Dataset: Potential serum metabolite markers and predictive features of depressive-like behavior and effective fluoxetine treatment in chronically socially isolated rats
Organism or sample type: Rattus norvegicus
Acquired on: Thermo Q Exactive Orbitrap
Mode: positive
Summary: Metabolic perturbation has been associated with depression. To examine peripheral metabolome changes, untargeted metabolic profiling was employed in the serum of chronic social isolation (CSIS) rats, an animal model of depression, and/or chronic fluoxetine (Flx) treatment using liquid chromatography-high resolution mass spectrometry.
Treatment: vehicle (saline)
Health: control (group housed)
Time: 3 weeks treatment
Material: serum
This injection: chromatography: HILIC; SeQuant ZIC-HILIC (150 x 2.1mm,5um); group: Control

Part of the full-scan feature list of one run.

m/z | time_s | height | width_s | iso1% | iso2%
95.044 | 909 | 2.2e4 | 56 | - | -
88.076 | 912 | 1.0e6 | 76 | - | -
165.051 | 912 | 9.0e5 | 33 | 5 | 15
74.060 | 912 | 4.3e5 | 33 | - | -
82.048 | 912 | 2.6e5 | 357 | - | -
94.045 | 912 | 1.7e5 | 46 | - | -
110.008 | 912 | 1.1e5 | 56 | - | -
238.109 | 912 | 3.8e4 | 109 | - | -
114.066 | 915 | 6.9e5 | 20 | - | -
130.159 | 915 | 6.0e5 | 33 | - | -
123.040 | 915 | 5.4e5 | 59 | 5 | 15
225.123 | 915 | 4.8e5 | 16 | 12 | -
152.036 | 915 | 3.6e5 | 56 | 9 | 7
219.134 | 915 | 2.5e5 | 13 | - | -
317.181 | 915 | 2.0e5 | 16 | - | -
288.118 | 915 | 1.2e5 | 13 | - | -
110.060 | 915 | 9.6e4 | 152 | - | -
170.041 | 915 | 7.9e4 | 56 | - | -
124.041 | 915 | 6.2e4 | 49 | - | -
141.051 | 915 | 4.8e4 | 56 | - | -
240.170 | 915 | 4.7e4 | 13 | - | -
238.111 | 915 | 4.4e4 | 109 | - | -
127.086 | 915 | 2.8e4 | 122 | - | -
72.044 | 915 | 2.6e4 | 145 | - | -
180.102 | 915 | 2.5e4 | 99 | - | -
256.175 | 915 | 2.3e4 | 116 | - | -
208.075 | 915 | 2.2e4 | 23 | - | -
96.057 | 915 | 2.1e4 | 119 | - | -
184.057 | 915 | 2.0e4 | 49 | - | -
84.081 | 919 | 7.7e5 | 33 | - | -
192.061 | 919 | 7.0e5 | 56 | 4 | 14
84.057 | 919 | 4.9e5 | 36 | - | -
164.067 | 919 | 4.2e5 | 56 | 10 | -
279.686 | 919 | 3.2e5 | 13 | 33 | -
216.145 | 919 | 2.9e5 | 13 | - | -
241.031 | 919 | 2.6e5 | 13 | - | -
60.045 | 919 | 2.4e5 | 49 | - | -
146.165 | 919 | 2.3e5 | 79 | 9 | -
249.045 | 919 | 2.2e5 | 16 | - | -
124.089 | 919 | 1.6e5 | 79 | - | -
223.074 | 919 | 1.5e5 | 13 | - | -
239.138 | 919 | 1.4e5 | 10 | - | -
108.576 | 919 | 1.3e5 | 13 | - | -
223.988 | 919 | 1.2e5 | 109 | - | -
206.077 | 919 | 1.1e5 | 56 | - | -
166.051 | 919 | 1.1e5 | 46 | - | -
188.128 | 919 | 5.4e4 | 13 | - | -
525.374 | 919 | 4.7e4 | 20 | - | -
124.024 | 919 | 4.4e4 | 49 | - | -
265.015 | 919 | 3.3e4 | 33 | - | -
211.056 | 919 | 3.0e4 | 56 | - | -
165.010 | 919 | 2.7e4 | 83 | - | -
222.022 | 919 | 2.5e4 | 69 | - | -
112.112 | 919 | 2.4e4 | 46 | - | -
277.200 | 919 | 2.0e4 | 66 | - | -
376.320 | 919 | 2.0e4 | 96 | - | -
143.118 | 922 | 6.2e5 | 13 | - | -
196.153 | 922 | 5.5e5 | 13 | - | -
210.121 | 922 | 2.9e5 | 13 | - | -
203.139 | 922 | 2.8e5 | 16 | - | -
168.077 | 922 | 1.9e5 | 26 | - | -
285.119 | 922 | 1.1e5 | 13 | - | -
245.038 | 922 | 1.0e5 | 13 | - | -
232.103 | 922 | 9.2e4 | 13 | - | -
328.320 | 922 | 6.3e4 | 252 | - | -
114.558 | 922 | 4.6e4 | 56 | - | -
177.996 | 922 | 2.4e4 | 53 | - | -
133.063 | 922 | 2.1e4 | 39 | - | -
222.148 | 922 | 2.0e4 | 20 | - | -
211.067 | 922 | 1.9e4 | 53 | - | -
189.134 | 925 | 1.3e6 | 13 | - | -
244.129 | 928 | 5.1e4 | 13 | - | -
232.165 | 928 | 4.5e4 | 13 | - | -
216.170 | 928 | 3.0e4 | 13 | - | -
114.066 | 932 | 6.6e5 | 36 | - | -
288.202 | 932 | 6.3e5 | 13 | - | -
259.140 | 932 | 1.5e5 | 16 | - | -
260.196 | 932 | 6.3e4 | 20 | - | -
362.180 | 932 | 2.3e4 | 112 | - | -
128.062 | 932 | 2.0e4 | 53 | - | -
286.175 | 935 | 2.5e5 | 30 | 13 | -
202.155 | 935 | 1.7e5 | 13 | - | -
175.144 | 935 | 1.3e5 | 13 | - | -
83.055 | 935 | 7.6e4 | 33 | - | -
413.265 | 935 | 3.3e4 | 89 | - | -
145.097 | 935 | 2.8e4 | 20 | - | -
175.119 | 935 | 2.6e4 | 30 | - | -
106.086 | 935 | 2.6e4 | 119 | - | -
388.341 | 935 | 2.0e4 | 109 | - | -
246.144 | 938 | 2.2e5 | 20 | - | -
83.069 | 938 | 7.6e4 | 50 | - | -
129.138 | 938 | 4.6e4 | 46 | - | -
268.126 | 938 | 2.2e4 | 13 | - | -
304.161 | 942 | 2.8e5 | 13 | - | -
210.121 | 942 | 1.7e5 | 16 | - | -
196.181 | 942 | 5.9e4 | 13 | - | -
174.082 | 942 | 2.0e4 | 20 | - | -
153.102 | 945 | 4.4e4 | 17 | - | -
203.139 | 948 | 8.9e5 | 13 | - | -
130.159 | 948 | 6.1e5 | 36 | - | -
74.060 | 948 | 4.6e5 | 53 | - | -
170.128 | 948 | 9.6e4 | 17 | - | -
205.154 | 948 | 9.1e4 | 13 | - | -
142.938 | 948 | 8.2e4 | 20 | - | -
164.920 | 948 | 8.2e4 | 20 | - | -
171.113 | 948 | 6.8e4 | 20 | - | -
140.107 | 948 | 3.9e4 | 46 | - | -
205.118 | 952 | 1.4e5 | 13 | - | -
170.099 | 952 | 5.4e4 | 13 | - | -
272.160 | 952 | 5.4e4 | 20 | - | -
183.965 | 952 | 4.0e4 | 13 | - | -
118.122 | 952 | 2.6e4 | 132 | - | -
239.138 | 952 | 2.4e4 | 13 | - | -
210.057 | 952 | 2.3e4 | 13 | - | -
192.074 | 955 | 5.4e5 | 17 | - | -
109.076 | 955 | 2.0e5 | 17 | - | -
171.090 | 955 | 1.6e5 | 13 | - | -
204.134 | 955 | 1.5e5 | 13 | - | -
214.056 | 955 | 1.2e5 | 13 | - | -
126.102 | 955 | 1.0e5 | 17 | - | -
125.084 | 955 | 3.6e4 | 13 | - | -
147.113 | 955 | 3.2e4 | 53 | - | -
172.108 | 955 | 2.1e4 | 17 | - | -
276.155 | 958 | 4.9e5 | 17 | - | -
60.045 | 958 | 2.5e5 | 30 | - | -
144.113 | 958 | 9.2e4 | 13 | - | -
208.180 | 958 | 8.9e4 | 13 | - | -
119.118 | 958 | 7.3e4 | 13 | - | -
190.131 | 958 | 5.1e4 | 20 | - | -
298.136 | 958 | 4.4e4 | 13 | - | -
178.071 | 958 | 2.9e4 | 53 | - | -
170.117 | 958 | 2.6e4 | 142 | - | -
122.060 | 958 | 2.4e4 | 56 | - | -
75.055 | 958 | 2.1e4 | 193 | - | -
139.123 | 958 | 2.0e4 | 13 | - | -
139.086 | 965 | 5.8e4 | 26 | - | -
83.075 | 965 | 2.1e4 | 76 | - | -
93.045 | 968 | 9.6e5 | 17 | - | -
311.145 | 968 | 5.5e5 | 17 | - | -
164.091 | 968 | 4.8e5 | 17 | - | -
111.055 | 968 | 4.6e5 | 20 | - | -
111.068 | 968 | 4.3e5 | 17 | - | -
117.076 | 968 | 3.2e5 | 17 | - | -
112.087 | 968 | 2.6e5 | 17 | - | -
82.052 | 968 | 2.3e5 | 10 | - | -
256.001 | 968 | 1.8e5 | 17 | - | -
117.082 | 968 | 1.7e5 | 13 | - | -
139.050 | 968 | 1.6e5 | 17 | - | -
224.051 | 968 | 1.3e5 | 17 | - | -
138.066 | 968 | 1.3e5 | 17 | - | -
167.092 | 968 | 1.1e5 | 17 | - | -
157.097 | 968 | 1.1e5 | 23 | - | -
365.065 | 968 | 1.0e5 | 13 | - | -
134.071 | 968 | 8.7e4 | 20 | - | -
159.113 | 968 | 4.9e4 | 16 | - | -
83.040 | 968 | 4.8e4 | 83 | - | -
165.112 | 968 | 2.9e4 | 59 | - | -
179.055 | 968 | 2.5e4 | 17 | - | -
164.084 | 971 | 1.1e6 | 17 | - | -
187.070 | 971 | 6.1e5 | 16 | - | -
333.127 | 971 | 2.7e5 | 17 | - | -
218.149 | 971 | 1.4e5 | 16 | - | -
342.138 | 971 | 9.0e4 | 13 | - | -
107.060 | 971 | 7.3e4 | 17 | - | -
156.042 | 971 | 6.6e4 | 16 | - | -
333.115 | 971 | 5.6e4 | 17 | - | -
136.087 | 971 | 4.1e4 | 16 | - | -
194.032 | 971 | 3.8e4 | 13 | - | -
148.097 | 971 | 3.6e4 | 102 | - | -
137.071 | 971 | 3.1e4 | 136 | - | -
121.039 | 971 | 3.1e4 | 13 | - | -
127.050 | 971 | 2.4e4 | 162 | - | -
167.998 | 971 | 2.3e4 | 92 | - | -
90.055 | 975 | 1.2e6 | 26 | - | -
130.159 | 975 | 6.4e5 | 40 | - | -
200.040 | 975 | 5.6e5 | 23 | 8 | -
114.055 | 975 | 2.3e5 | 17 | - | -
102.128 | 975 | 2.0e5 | 998 | - | -
160.097 | 975 | 1.3e5 | 165 | - | -
377.091 | 975 | 7.3e4 | 13 | - | -
387.046 | 975 | 5.4e4 | 13 | - | -
68.049 | 975 | 3.9e4 | 26 | - | -
182.009 | 975 | 3.7e4 | 17 | - | -
200.996 | 975 | 3.4e4 | 20 | - | -
542.115 | 975 | 3.0e4 | 13 | - | -
77.091 | 975 | 2.6e4 | 56 | - | -
80.037 | 975 | 2.3e4 | 136 | - | -
228.170 | 975 | 2.2e4 | 26 | - | -
152.082 | 975 | 2.2e4 | 36 | - | -
113.054 | 975 | 2.0e4 | 26 | - | -
88.076 | 978 | 1.3e6 | 66 | - | -
61.040 | 978 | 8.5e5 | 13 | - | -
128.107 | 978 | 1.2e5 | 49 | - | -
100.072 | 978 | 4.9e4 | 17 | - | -
520.508 | 978 | 3.1e4 | 63 | - | -
117.102 | 978 | 2.8e4 | 26 | - | -
298.186 | 978 | 2.1e4 | 63 | - | -
84.081 | 981 | 9.7e5 | 43 | - | -
144.102 | 981 | 4.4e5 | 13 | - | -
116.107 | 981 | 2.0e5 | 20 | - | -
260.171 | 981 | 8.2e4 | 13 | - | -
98.096 | 981 | 8.1e4 | 23 | - | -
126.091 | 981 | 4.5e4 | 30 | - | -
196.126 | 981 | 2.4e4 | 249 | - | -
105.070 | 981 | 2.4e4 | 119 | - | -
235.089 | 981 | 2.0e4 | 69 | - | -
144.982 | 985 | 4.2e5 | 26 | - | -
130.122 | 985 | 2.2e5 | 10 | - | -
70.065 | 988 | 5.4e5 | 17 | - | -
223.144 | 988 | 1.0e5 | 16 | - | -
545.324 | 988 | 7.8e4 | 13 | - | -
198.097 | 988 | 3.5e4 | 20 | - | -
156.102 | 988 | 2.8e4 | 26 | - | -
134.063 | 988 | 2.8e4 | 158 | - | -
257.303 | 988 | 2.4e4 | 73 | - | -
523.341 | 991 | 5.6e5 | 13 | 16 | -
184.124 | 991 | 5.2e5 | 13 | - | -
114.102 | 991 | 4.7e5 | 13 | - | -
359.238 | 991 | 3.9e5 | 13 | - | -
157.108 | 991 | 2.6e5 | 13 | - | -
697.452 | 991 | 2.4e5 | 13 | - | -
131.129 | 991 | 2.1e5 | 13 | - | -
184.129 | 991 | 1.7e5 | 13 | - | -
138.105 | 991 | 1.4e5 | 13 | - | -
122.084 | 991 | 1.3e5 | 20 | - | -
179.090 | 991 | 1.3e5 | 20 | - | -
275.043 | 991 | 1.2e5 | 13 | - | -
292.197 | 991 | 1.2e5 | 13 | - | -
207.109 | 991 | 1.0e5 | 13 | - | -
857.125 | 991 | 9.0e4 | 13 | - | -
87.078 | 991 | 8.5e4 | 13 | - | -
74.023 | 991 | 7.4e4 | 10 | - | -
533.349 | 991 | 7.0e4 | 13 | - | -
403.149 | 991 | 6.3e4 | 16 | - | -
180.074 | 991 | 5.8e4 | 13 | - | -
270.064 | 991 | 5.4e4 | 13 | - | -
213.074 | 991 | 4.6e4 | 16 | - | -
202.122 | 991 | 4.2e4 | 26 | - | -
178.086 | 991 | 3.7e4 | 49 | - | -
148.060 | 991 | 2.2e4 | 33 | - | -
371.212 | 994 | 3.3e5 | 20 | 11 | -
252.134 | 994 | 1.6e5 | 13 | - | -
178.071 | 994 | 3.4e4 | 33 | - | -
189.046 | 994 | 3.1e4 | 59 | - | -
195.057 | 994 | 2.6e4 | 23 | - | -
84.081 | 998 | 7.5e5 | 13 | - | -
126.102 | 998 | 7.4e5 | 13 | - | -
153.066 | 998 | 5.6e5 | 16 | - | -
204.134 | 998 | 3.4e5 | 13 | - | -
171.090 | 998 | 2.9e5 | 13 | - | -
109.076 | 998 | 2.8e5 | 16 | - | -
219.082 | 998 | 1.5e5 | 26 | - | -
274.187 | 998 | 9.5e4 | 13 | - | -
226.116 | 998 | 7.9e4 | 13 | - | -
135.055 | 998 | 6.0e4 | 20 | - | -
101.071 | 998 | 5.3e4 | 69 | - | -
146.117 | 998 | 3.2e4 | 26 | - | -
150.091 | 998 | 3.0e4 | 23 | - | -
64.016 | 1001 | 1.0e6 | 46 | - | -
105.042 | 1001 | 8.7e5 | 46 | - | -
61.040 | 1001 | 7.3e5 | 29 | - | -
74.060 | 1001 | 4.1e5 | 16 | - | -
60.045 | 1001 | 2.5e5 | 43 | - | -
125.071 | 1001 | 1.9e5 | 26 | - | -
214.647 | 1001 | 8.0e4 | 13 | - | -
83.069 | 1001 | 7.8e4 | 56 | - | -
141.102 | 1001 | 5.6e4 | 43 | - | -
172.152 | 1001 | 4.7e4 | 746 | - | -
238.111 | 1001 | 4.4e4 | 33 | - | -
182.009 | 1001 | 2.4e4 | 13 | - | -
88.076 | 1004 | 1.0e6 | 49 | - | -
60.056 | 1004 | 3.5e5 | 26 | - | -
337.170 | 1004 | 1.3e5 | 30 | - | -
240.105 | 1004 | 7.4e4 | 205 | - | -
158.964 | 1004 | 5.6e4 | 33 | - | -
145.985 | 1004 | 3.2e4 | 30 | - | -
179.128 | 1008 | 7.4e5 | 16 | 19 | -
209.128 | 1008 | 7.1e5 | 13 | - | -
221.149 | 1008 | 6.9e5 | 13 | - | -
226.164 | 1008 | 2.9e4 | 63 | - | -
357.248 | 1011 | 4.6e5 | 16 | 17 | -
227.113 | 1011 | 4.1e5 | 13 | - | -
188.139 | 1011 | 9.9e4 | 26 | - | -
130.103 | 1011 | 8.9e4 | 23 | - | -
142.086 | 1011 | 8.8e4 | 43 | - | -
315.187 | 1011 | 6.9e4 | 16 | - | -
91.095 | 1011 | 4.6e4 | 666 | - | -
152.026 | 1011 | 3.6e4 | 36 | - | -
236.164 | 1011 | 2.2e4 | 136 | - | -
191.076 | 1014 | 1.4e6 | 16 | 7 | -
104.107 | 1014 | 1.3e6 | 195 | - | -
293.217 | 1014 | 1.3e6 | 16 | - | -
169.094 | 1014 | 7.8e5 | 16 | - | -
112.075 | 1014 | 7.7e5 | 13 | - | -
83.058 | 1014 | 4.4e5 | 43 | - | -
131.083 | 1014 | 4.0e5 | 13 | - | -
102.091 | 1014 | 3.8e5 | 62 | - | -
154.123 | 1014 | 3.8e5 | 13 | - | -
101.107 | 1014 | 3.5e5 | 13 | - | -
90.094 | 1014 | 3.4e5 | 13 | - | -
347.137 | 1014 | 3.3e5 | 16 | - | -
359.163 | 1014 | 2.7e5 | 16 | 18 | -
247.037 | 1014 | 2.3e5 | 16 | - | -
315.199 | 1014 | 2.1e5 | 16 | - | -
136.100 | 1014 | 2.1e5 | 13 | - | -
67.042 | 1014 | 2.1e5 | 208 | - | -
111.091 | 1014 | 2.0e5 | 16 | - | -
258.109 | 1014 | 1.6e5 | 20 | - | -
399.143 | 1014 | 1.3e5 | 16 | - | -
74.023 | 1014 | 1.2e5 | 20 | - | -
369.118 | 1014 | 1.2e5 | 16 | - | -
527.251 | 1014 | 1.2e5 | 16 | - | -
106.065 | 1014 | 8.8e4 | 13 | - | -
810.597 | 1014 | 7.8e4 | 26 | 27 | -
537.205 | 1014 | 7.4e4 | 16 | - | -
520.339 | 1014 | 7.2e4 | 26 | 38 | -
337.181 | 1014 | 6.9e4 | 20 | - | -
242.058 | 1014 | 6.8e4 | 13 | - | -
82.065 | 1014 | 6.0e4 | 23 | - | -
215.087 | 1014 | 6.0e4 | 16 | - | -
272.171 | 1014 | 5.6e4 | 16 | - | -
85.077 | 1014 | 5.1e4 | 20 | - | -
331.164 | 1014 | 4.6e4 | 13 | - | -
171.113 | 1014 | 4.6e4 | 16 | - | -
808.581 | 1014 | 3.2e4 | 26 | - | -
130.090 | 1017 | 4.5e5 | 16 | - | -
369.249 | 1017 | 2.0e5 | 16 | - | -
524.370 | 1017 | 1.9e5 | 29 | - | -
184.108 | 1017 | 1.6e5 | 20 | - | -
147.160 | 1017 | 1.3e5 | 16 | - | -
113.060 | 1017 | 8.6e4 | 20 | - | -
137.101 | 1017 | 8.2e4 | 43 | - | -
544.337 | 1017 | 8.0e4 | 29 | 37 | -
147.076 | 1017 | 6.3e4 | 16 | - | -
522.354 | 1017 | 6.0e4 | 53 | - | -
178.122 | 1017 | 5.6e4 | 597 | - | -
103.086 | 1017 | 4.7e4 | 59 | - | -
167.045 | 1017 | 4.3e4 | 106 | - | -
239.096 | 1017 | 3.9e4 | 59 | - | -
518.320 | 1017 | 3.5e4 | 29 | - | -
140.082 | 1017 | 3.3e4 | 66 | - | -
213.159 | 1017 | 3.2e4 | 83 | - | -
83.076 | 1017 | 3.1e4 | 33 | - | -
174.123 | 1017 | 3.0e4 | 29 | - | -
122.547 | 1017 | 2.9e4 | 29 | - | -
128.070 | 1021 | 6.4e5 | 16 | - | -
351.211 | 1021 | 5.0e4 | 16 | - | -
173.128 | 1021 | 3.3e4 | 59 | - | -
64.016 | 1024 | 8.4e5 | 20 | - | -
205.154 | 1024 | 6.6e5 | 16 | 9 | -
74.060 | 1024 | 4.5e5 | 26 | - | -
123.594 | 1024 | 3.4e5 | 13 | - | -
229.154 | 1024 | 7.2e4 | 23 | - | -
117.102 | 1024 | 5.9e4 | 20 | - | -
241.129 | 1027 | 1.3e6 | 17 | - | -
263.111 | 1027 | 1.1e5 | 13 | - | -
279.154 | 1027 | 6.6e4 | 36 | - | -
137.107 | 1027 | 2.4e4 | 136 | - | -
70.065 | 1031 | 6.5e5 | 10 | - | -
204.134 | 1031 | 3.7e5 | 13 | - | -
226.116 | 1031 | 2.2e5 | 13 | - | -
260.196 | 1031 | 1.1e5 | 13 | - | -
187.144 | 1031 | 4.9e4 | 13 | - | -
123.091 | 1031 | 4.9e4 | 66 | - | -
71.013 | 1031 | 2.3e4 | 30 | - | -
130.159 | 1034 | 6.6e5 | 43 | - | -
60.045 | 1034 | 2.7e5 | 43 | - | -
133.103 | 1034 | 2.1e5 | 13 | - | -
116.066 | 1034 | 1.3e5 | 20 | - | -
97.076 | 1034 | 1.0e5 | 182 | - | -
133.090 | 1034 | 8.0e4 | 13 | - | -
279.202 | 1034 | 4.5e4 | 17 | - | -
143.081 | 1034 | 4.1e4 | 179 | - | -
192.061 | 1034 | 3.5e4 | 169 | - | -
133.086 | 1034 | 3.2e4 | 30 | - | -
127.086 | 1034 | 3.2e4 | 248 | - | -
546.352 | 1034 | 2.8e4 | 17 | - | -
203.150 | 1034 | 2.8e4 | 17 | - | -
167.089 | 1034 | 2.7e4 | 179 | - | -
77.091 | 1034 | 2.6e4 | 182 | - | -
116.079 | 1034 | 2.4e4 | 20 | - | -
362.180 | 1034 | 2.3e4 | 146 | - | -
83.076 | 1034 | 2.1e4 | 37 | - | -
201.123 | 1034 | 2.1e4 | 53 | - | -
152.036 | 1034 | 1.9e4 | 166 | - | -
132.102 | 1037 | 1.5e6 | 40 | 7 | 6
265.186 | 1037 | 8.4e5 | 13 | - | -
164.074 | 1037 | 7.3e5 | 13 | - | -
177.061 | 1037 | 6.7e5 | 17 | 6 | -
190.157 | 1037 | 4.6e5 | 13 | - | -
144.138 | 1037 | 3.8e5 | 13 | - | -
155.079 | 1037 | 3.6e5 | 13 | - | -
319.105 | 1037 | 1.5e5 | 13 | - | -
71.068 | 1037 | 1.4e5 | 13 | - | -
233.021 | 1037 | 1.3e5 | 17 | - | -
331.132 | 1037 | 1.2e5 | 17 | - | -
309.150 | 1037 | 8.0e4 | 17 | - | -
341.087 | 1037 | 7.0e4 | 17 | - | -
128.143 | 1037 | 5.1e4 | 17 | - | -
203.223 | 1037 | 4.1e4 | 17 | - | -
